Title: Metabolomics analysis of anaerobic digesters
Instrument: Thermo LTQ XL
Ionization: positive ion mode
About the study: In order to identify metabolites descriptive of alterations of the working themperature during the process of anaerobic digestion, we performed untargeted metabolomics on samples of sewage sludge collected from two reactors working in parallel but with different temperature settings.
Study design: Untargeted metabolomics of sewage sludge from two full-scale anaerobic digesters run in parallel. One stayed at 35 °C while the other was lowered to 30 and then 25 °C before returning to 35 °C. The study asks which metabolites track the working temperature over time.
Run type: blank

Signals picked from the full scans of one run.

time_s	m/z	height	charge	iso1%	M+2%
1384	201.026	9.0e3	-	-	-
1385	123.091	3.1e5	-	-	-
1385	358.368	1.7e4	-	-	-
1385	164.171	1.4e4	-	-	-
1385	391.283	7.7e3	-	-	-
1385	177.142	6.5e3	-	-	-
1386	325.072	1.2e4	-	-	-
1386	288.117	1.0e4	-	-	-
1386	79.029	6.9e3	-	-	-
1387	114.892	8.0e3	-	-	-
1387	204.995	6.2e3	-	-	-
1388	164.106	5.6e4	-	-	-
1388	95.060	8.2e3	-	-	-
1388	289.113	5.1e3	-	-	-
1389	165.109	2.2e5	-	-	-
1389	164.119	1.4e4	-	-	-
1389	286.108	1.2e4	-	-	-
1391	56.049	5.8e3	-	-	-
1392	123.091	3.1e5	-	-	-
1392	167.110	9.2e3	-	-	-
1392	119.089	5.9e3	-	-	-
1393	611.354	7.2e3	-	-	-
1394	64.015	8.0e4	-	-	-
1394	199.180	8.4e3	-	-	-
1395	146.094	1.9e4	-	-	-
1395	391.224	5.9e3	-	-	-
1395	168.122	5.7e3	-	-	-
1396	297.991	7.2e3	-	-	-
1396	95.024	5.7e3	-	-	-
1397	60.057	8.3e3	-	-	-
1398	104.107	7.9e3	-	-	-
1398	164.127	6.2e3	-	-	-
1399	81.988	1.9e4	-	-	-
1399	166.112	1.6e4	-	-	-
1400	123.091	3.0e5	-	-	-
1400	195.122	7.5e3	-	-	-
1400	547.401	7.3e3	-	-	-
1400	277.105	6.0e3	-	-	-
1401	204.141	8.1e3	-	-	-
1401	77.004	5.8e3	-	-	-
1401	96.921	5.2e3	-	-	-
1402	164.081	1.0e4	-	-	-
1402	391.224	7.6e3	-	-	-
1402	56.049	7.2e3	-	-	-
1403	118.086	1.3e5	-	-	-
1403	124.095	1.1e4	-	-	-
1403	326.067	1.1e4	-	-	-
1403	95.060	8.9e3	-	-	-
1403	268.102	8.7e3	-	-	-
1403	177.142	6.7e3	-	-	-
1404	60.057	6.7e3	-	-	-
1405	83.060	9.7e3	-	-	-
1405	526.430	6.6e3	-	-	-
1406	164.114	4.5e4	-	-	-
1406	81.987	2.2e4	-	-	-
1406	263.178	9.4e3	-	-	-
1406	274.237	8.4e3	-	-	-
1406	455.350	7.1e3	-	-	-
1406	224.128	5.4e3	-	-	-
1407	415.324	6.1e3	-	-	-
1407	243.287	5.1e3	-	-	-
1408	80.993	7.2e3	-	-	-
1409	123.091	3.3e5	-	-	-
1409	59.059	2.0e4	-	-	-
1409	247.209	7.3e3	-	-	-
1410	60.044	3.4e5	-	-	-
1410	146.094	1.3e4	-	-	-
1410	326.067	1.2e4	-	-	-
1410	297.991	6.6e3	-	-	-
1410	139.914	5.3e3	-	-	-
1410	119.089	5.2e3	-	-	-
1411	164.121	6.6e3	-	-	-
1411	67.029	6.1e3	-	-	-
1411	164.116	2.2e4	-	-	-
1412	117.113	1.3e5	-	-	-
1413	81.988	2.0e4	-	-	-
1413	114.893	7.6e3	-	-	-
1413	512.414	6.2e3	-	-	-
1413	143.081	6.0e3	-	-	-
1414	95.024	5.4e3	-	-	-
1415	268.097	1.5e4	-	-	-
1415	82.052	6.6e3	-	-	-
1416	164.106	5.3e4	-	-	-
1416	164.140	1.2e4	-	-	-
1416	150.094	8.1e3	-	-	-
1416	199.188	7.4e3	-	-	-
1416	139.914	6.4e3	-	-	-
1417	286.120	1.2e4	-	-	-
1417	286.122	1.0e4	-	-	-
1417	79.991	5.4e3	-	-	-
1418	207.159	6.3e3	-	-	-
1419	144.982	1.4e4	-	-	-
1419	81.044	1.2e4	-	-	-
1419	325.069	9.6e3	-	-	-
1420	172.152	7.3e3	-	-	-
1421	165.109	1.7e5	-	-	-
1421	372.347	5.2e3	-	-	-
1422	289.113	6.9e3	-	-	-
1422	344.228	5.4e3	-	-	-
1422	109.076	5.1e3	-	-	-
